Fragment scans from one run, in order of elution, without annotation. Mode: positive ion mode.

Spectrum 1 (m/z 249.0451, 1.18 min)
very strong [>50%]: 101.0081,129.0034,143.0182,147.0140. strong [15-50%]: 82.9979,102.0086,111.0043,119.0183,131.0006,148.0156,159.0130,161.0265,162.0311,249.0474.

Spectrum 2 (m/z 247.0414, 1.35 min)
very strong [>50%]: 247.0437. strong [15-50%]: 82.9959,101.0069,111.0034,113.0081,129.0045,143.0192,147.0137,161.0259,189.0238,229.0300. medium [4-15%]: 153.0054,171.0135,230.0350.

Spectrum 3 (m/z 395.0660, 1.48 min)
very strong [>50%]: 275.0250. strong [15-50%]: 82.9962,101.0072,111.0046,113.0117,127.0216,143.0183,145.0360,167.0166,181.0345,185.0303,276.0263,287.0256,306.0398.

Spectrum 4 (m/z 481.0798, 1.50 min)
very strong [>50%]: 180.9745,301.0187. strong [15-50%]: 181.9738,198.9833,210.9865,302.0196. medium [4-15%]: 138.0972,170.0223,200.9825,211.0152,216.9965,240.9957,247.9887,275.9335.

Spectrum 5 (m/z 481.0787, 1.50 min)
very strong [>50%]: 180.9748,198.9854,301.0144. strong [15-50%]: 181.9746,182.9706,210.9855,303.0088. medium [4-15%]: 190.9732,204.0370,228.9983,240.9967,293.0143,302.0259,324.0166.

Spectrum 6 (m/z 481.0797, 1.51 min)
very strong [>50%]: 180.9734,198.9849,301.0161. strong [15-50%]: 210.9850,301.0823,303.0145. medium [4-15%]: 182.9706,192.9741,216.9967,240.9946,241.9974,258.9983,263.0595,319.0245.

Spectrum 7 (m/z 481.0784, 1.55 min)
very strong [>50%]: 180.9749,198.9854,301.0196. strong [15-50%]: 303.0118. medium [4-15%]: 158.9487,181.9784,182.9718,200.9829,229.0753,240.9924,283.0007,302.0172,319.0199,319.0408.

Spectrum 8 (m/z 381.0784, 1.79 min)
very strong [>50%]: 381.0808. strong [15-50%]: 145.9666,237.9465,264.0179. medium [4-15%]: 69.9519,84.9464,95.9654,132.9573,144.9573,153.9794,199.9756,218.9927,233.9825,285.9778.

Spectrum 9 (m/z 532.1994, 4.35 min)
very strong [>50%]: 191.0682. strong [15-50%]: 192.0720,353.1209. medium [4-15%]: 69.0410,91.0370,97.0264,121.0281,145.0515,173.0575,203.0693,215.0726,298.2232,317.1041,431.4543.

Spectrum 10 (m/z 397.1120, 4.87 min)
very strong [>50%]: 235.0600. medium [4-15%]: 68.9978,151.0408,161.0596,176.0423,190.0625,191.0704,217.0506,236.0639. weak [<4%]: 136.0819.

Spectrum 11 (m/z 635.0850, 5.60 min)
very strong [>50%]: 343.9972,345.0052,483.0365. strong [15-50%]: 123.0437,299.0003,314.9919,346.0035,359.0178,482.0335. medium [4-15%]: 70.0810,245.0222,346.9955,357.0568,375.0244.

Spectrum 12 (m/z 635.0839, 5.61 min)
very strong [>50%]: 343.9974,345.0017. strong [15-50%]: 220.9566,314.9955,482.0294,483.0384,497.0575. medium [4-15%]: 123.0410,135.0410,210.9703,229.9819,299.0036,316.0049,325.9963.

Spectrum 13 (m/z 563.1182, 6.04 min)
very strong [>50%]: 259.0635,393.0959. strong [15-50%]: 123.0437,153.0168,163.0388,187.0382,213.0541,271.0590,272.0610,394.1057,563.1114. medium [4-15%]: 253.0496,260.1035,411.1146.

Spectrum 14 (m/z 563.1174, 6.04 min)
very strong [>50%]: 259.0601,393.0963. strong [15-50%]: 123.0431,153.0176,163.0394,260.0642,272.0595,411.1128,563.1216. medium [4-15%]: 86.0051,147.0420,149.0567,215.0594,241.0486.

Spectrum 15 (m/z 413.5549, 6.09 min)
very strong [>50%]: 153.0167. strong [15-50%]: 123.0436,127.0403. medium [4-15%]: 121.9593,134.9471,152.9605,205.9700,220.9674,258.2076,271.0676,308.0084,328.9677,333.0910,368.0662.

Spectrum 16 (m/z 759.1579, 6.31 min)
very strong [>50%]: 260.9843,302.9926,341.0087,407.0416. strong [15-50%]: 244.9891,263.0048,305.0106,317.0089,342.0133,405.0442,435.0482,597.1063. medium [4-15%]: 313.0115,329.0114.

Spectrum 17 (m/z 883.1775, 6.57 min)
very strong [>50%]: 153.0185,271.0613. strong [15-50%]: 123.0420,139.0398,259.0612,287.0561,393.0909,409.0913,410.0971,563.1136. medium [4-15%]: 154.0201,247.0612,272.0602,283.0628.

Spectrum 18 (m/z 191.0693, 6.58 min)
very strong [>50%]: 145.0643,176.0471,191.0713. strong [15-50%]: 77.0386,90.0463,91.0561,102.0458,105.0689,115.0536,117.0692,133.0654,161.0585,163.0758,173.0638.

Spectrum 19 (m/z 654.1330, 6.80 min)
very strong [>50%]: 153.0169. strong [15-50%]: 123.0469,139.0385,140.0331,271.0595,283.0544,331.0742,396.0778. medium [4-15%]: 94.8913,247.0619,289.0662,391.0897,422.0988,569.0986.

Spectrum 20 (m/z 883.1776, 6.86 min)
very strong [>50%]: 153.0176. strong [15-50%]: 139.0379,247.0620,259.0572,271.0609,283.0593,287.0560,409.0902,410.0969. medium [4-15%]: 153.0407,163.0398,393.0972,441.0830,883.1643.

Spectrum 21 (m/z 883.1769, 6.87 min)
very strong [>50%]: 153.0186,271.0595. strong [15-50%]: 123.0443,154.0182,287.0533,393.1002,409.0942,563.1141. medium [4-15%]: 259.0620,283.0625,299.0561,302.0809,407.0725,443.0953.

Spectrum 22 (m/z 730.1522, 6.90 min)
very strong [>50%]: 153.0180. strong [15-50%]: 123.0429,127.0385,139.0387,163.0397,247.0588,271.0591,287.0562,289.0704. medium [4-15%]: 135.0433,151.0378,154.0227,409.0871,559.1280.

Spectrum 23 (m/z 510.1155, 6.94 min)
very strong [>50%]: 123.0448,153.0181. strong [15-50%]: 127.0373,151.0379,264.0519,301.0709. medium [4-15%]: 139.0437,156.0316,245.0399,273.0532,282.0634,287.0580,289.0687,405.0605.

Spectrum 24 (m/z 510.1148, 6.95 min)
very strong [>50%]: 123.0454,153.0187. strong [15-50%]: 127.0376,139.0374,163.0393,165.0537,176.0280,179.0324,247.0593,273.0572,282.0598,289.0691,405.0582,427.1105.

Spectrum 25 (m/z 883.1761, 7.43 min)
very strong [>50%]: 153.0193. strong [15-50%]: 123.0441,154.0200,163.0381,271.0603,287.0474. medium [4-15%]: 139.0358,154.0446,247.0549,283.0573,303.0515,415.0677,441.0751,443.0963.

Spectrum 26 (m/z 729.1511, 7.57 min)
very strong [>50%]: 139.0376,153.0181,271.0552. strong [15-50%]: 123.0452,127.0396,163.0381,167.0349,247.0588,248.0625,269.0470,275.0558,287.0549,289.0716,443.0937.

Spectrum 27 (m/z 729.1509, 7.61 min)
very strong [>50%]: 127.0373,153.0178. strong [15-50%]: 123.0450,139.0387,151.0373,163.0389,247.0586,271.0617,272.0601,287.0573,289.0706. medium [4-15%]: 259.0591,283.0558,288.0552.

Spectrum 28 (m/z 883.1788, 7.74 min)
very strong [>50%]: 153.0184,271.0588. strong [15-50%]: 247.0586,285.0758,441.0790,442.1007,883.1766. medium [4-15%]: 123.0436,295.0617,331.0405,377.0644,409.0941,416.0902,713.1453.

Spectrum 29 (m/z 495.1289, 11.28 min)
very strong [>50%]: 495.1241. strong [15-50%]: 99.8914,153.0170. medium [4-15%]: 108.9941,237.0520,259.0592,297.0356,311.0568,387.7813,419.0784,429.1613,462.1009,477.1167,478.1211.

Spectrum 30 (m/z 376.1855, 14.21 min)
very strong [>50%]: 213.0892,361.1640. strong [15-50%]: 119.0490,287.1292. medium [4-15%]: 91.0561,105.0670,107.0456,150.9706,156.8956,183.0796,195.0805,214.0891,362.1690,363.1779.

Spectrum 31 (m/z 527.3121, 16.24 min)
very strong [>50%]: 113.1066. strong [15-50%]: 114.1122. medium [4-15%]: 112.0570,135.0829,167.0299,197.1320,242.9895,268.0300,291.8221,308.9998,342.9075.

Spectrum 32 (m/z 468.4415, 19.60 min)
very strong [>50%]: 468.4435. strong [15-50%]: 103.0923,311.2949,368.3464. medium [4-15%]: 71.0947,85.0654,123.1215,128.1133,177.0066,225.0734,230.8920,246.9929,312.2955,387.1815.

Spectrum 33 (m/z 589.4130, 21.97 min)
very strong [>50%]: 177.0542. strong [15-50%]: 145.0298. medium [4-15%]: 73.0293,99.0535,146.0329,149.0611,178.0539,255.1220,277.1763,295.1122,426.3282,530.0449,589.4133.

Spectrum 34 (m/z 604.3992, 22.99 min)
very strong [>50%]: 322.1074,519.2410,547.2296,604.4012. strong [15-50%]: 447.2168,461.1916,473.1950,474.2040,475.2032,506.2253,519.2036,548.2341,550.2278,579.2564.

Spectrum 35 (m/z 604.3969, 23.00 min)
very strong [>50%]: 322.1070,519.2415,547.2381,579.2650,604.4055. strong [15-50%]: 81.0713,113.1060,210.1121,459.1811,474.2026,475.2100,491.2027,520.2535,535.2339.

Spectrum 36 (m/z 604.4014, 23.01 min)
very strong [>50%]: 322.1082,519.2438,547.2359,579.2650,604.3978. strong [15-50%]: 93.0700,157.0834,323.1079,432.2295,446.2132,459.1749,474.2096,475.2102,488.2166.

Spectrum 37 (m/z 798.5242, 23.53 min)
very strong [>50%]: 519.2897,798.5197. strong [15-50%]: 141.0863,520.3038. medium [4-15%]: 93.0728,99.0435,113.1056,121.0996,135.1183,151.1517,181.1520,243.0866,279.2341,391.1948.

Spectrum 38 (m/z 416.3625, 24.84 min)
very strong [>50%]: 151.0750. strong [15-50%]: 416.3661. medium [4-15%]: 71.0854,79.0536,93.0681,103.0532,176.0844,177.0904,191.1070,205.1222. weak [<4%]: 95.0859,161.0626,231.0758,397.3490.

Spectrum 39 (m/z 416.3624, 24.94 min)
very strong [>50%]: 151.0748. strong [15-50%]: 152.0787,416.3628. medium [4-15%]: 67.0557,111.0431,111.1154,123.0801,135.0812,137.0964,150.0670,151.8185,165.0945,177.0908,191.1083.

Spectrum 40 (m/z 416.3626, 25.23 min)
very strong [>50%]: 151.0765. strong [15-50%]: 152.0798,205.1228,416.3669. medium [4-15%]: 67.0539,71.0866,85.0105,125.0544,141.0521,152.9750,164.0775,165.0910,193.0292,196.0749.

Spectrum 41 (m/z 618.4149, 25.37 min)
very strong [>50%]: 533.2546,561.2500. strong [15-50%]: 474.2055,475.2119,593.2769,618.4167. medium [4-15%]: 336.1235,433.2075,445.2035,446.2061,447.2133,473.1945,562.2516,589.2429.

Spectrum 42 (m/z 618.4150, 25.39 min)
very strong [>50%]: 533.2527,561.2507. strong [15-50%]: 474.2036,475.2126,593.2773. medium [4-15%]: 336.1225,433.2035,445.2010,446.2093,447.2182,473.1983,487.2128,519.2045,618.4167.

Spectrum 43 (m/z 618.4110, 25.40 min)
very strong [>50%]: 533.2548,561.2499. strong [15-50%]: 593.2744. medium [4-15%]: 336.1235,446.2118,447.2169,473.1970,474.2050,475.2136,487.2161,501.2279,562.2539,589.2446,618.4128.

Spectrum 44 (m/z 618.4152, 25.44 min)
very strong [>50%]: 533.2562,561.2499. strong [15-50%]: 474.2051,475.2119,593.2751. medium [4-15%]: 336.1226,445.2034,446.2099,447.2183,473.1981,487.2144,501.2276,519.2022,618.4150.

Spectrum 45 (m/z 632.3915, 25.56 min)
very strong [>50%]: 336.1224. strong [15-50%]: 200.0697,201.0747,337.1268,616.3941,632.3959. medium [4-15%]: 105.0017,113.0960,150.8166,215.1792,225.1668,336.0851,353.2715,469.3576.

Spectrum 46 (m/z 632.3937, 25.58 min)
very strong [>50%]: 336.1216. strong [15-50%]: 200.0703,632.3976. medium [4-15%]: 69.0686,99.1189,153.0122,206.1138,207.0465,324.1164,335.1064,335.1337,337.1263,463.2744,616.4009.

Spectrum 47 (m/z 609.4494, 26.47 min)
very strong [>50%]: 609.4537. strong [15-50%]: 81.0690,93.0812,95.0114,95.0861,107.0502,107.0873,109.1005,133.1021,239.0932,266.9996,275.1996,281.0537,355.0660.

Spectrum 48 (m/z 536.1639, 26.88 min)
very strong [>50%]: 281.0505. strong [15-50%]: 73.0456,74.0455,147.0673,207.0317,299.0610,341.0143,503.1103,504.1042,519.1393. medium [4-15%]: 223.0658,282.0504,300.0623,415.0341.

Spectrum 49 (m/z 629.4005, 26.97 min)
very strong [>50%]: 629.4052. strong [15-50%]: 223.0613,281.0517,299.0604,355.0680,371.0995,430.0879. medium [4-15%]: 73.0453,74.0463,309.1569,341.0125,372.1026,373.1016,514.7568.

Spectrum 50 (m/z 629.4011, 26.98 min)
very strong [>50%]: 629.4037. strong [15-50%]: 223.0616. medium [4-15%]: 73.0469,81.0686,89.0576,107.0865,133.0858,207.0346,266.9944,285.0162,285.9965,297.0891,371.0998,447.1224.

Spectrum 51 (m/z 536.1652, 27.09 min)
very strong [>50%]: 147.0644,281.0524,299.0613. strong [15-50%]: 73.0476,91.0592,207.0336,208.0378,221.0855,225.0428,282.2779,283.0452,326.9671,503.1093,521.1311.

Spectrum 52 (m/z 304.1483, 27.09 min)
very strong [>50%]: 237.1202. strong [15-50%]: 244.1251. medium [4-15%]: 193.0780,201.0872,202.0962,207.0891,208.0966,238.1240,258.1273,260.1408,274.1368. weak [<4%]: 154.0628,215.0979,230.1331.

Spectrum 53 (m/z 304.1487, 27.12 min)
very strong [>50%]: 237.1198. strong [15-50%]: 244.1278. medium [4-15%]: 193.0735,200.0849,201.0889,207.0897,208.0989,230.1291,245.1334,258.1243,274.1368. weak [<4%]: 180.0746,187.0787,238.1261.

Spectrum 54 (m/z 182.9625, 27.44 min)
very strong [>50%]: 97.9685. strong [15-50%]: 56.9420,113.9631,131.9743,141.9571. medium [4-15%]: 68.9430,68.9546,73.9271,90.9490,115.9783,117.9804,126.9667,139.0549,159.9689.

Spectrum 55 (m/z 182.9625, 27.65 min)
very strong [>50%]: 97.9683,131.9728. strong [15-50%]: 56.9420,90.9485,113.9640,115.9771,117.9815,118.9421,128.9370,136.9537,141.9583,154.9636,159.9682. medium [4-15%]: 98.9741.

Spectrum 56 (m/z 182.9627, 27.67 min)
very strong [>50%]: 97.9690,113.9636,131.9731,159.9699. strong [15-50%]: 56.9417,72.9362,90.9465,126.9677,128.9376,141.9584. medium [4-15%]: 98.9700,100.9309,115.9813,132.0035.

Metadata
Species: Nepenthes x ventrata
Mass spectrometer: Bruker Daltonics maXis series
Method: concentrated injection, positive mode
Extract: polar (methanol buffer)
Treatment: fed Drosophila melanogaster
Time: 72 h
Material: pitcher tissue
Project: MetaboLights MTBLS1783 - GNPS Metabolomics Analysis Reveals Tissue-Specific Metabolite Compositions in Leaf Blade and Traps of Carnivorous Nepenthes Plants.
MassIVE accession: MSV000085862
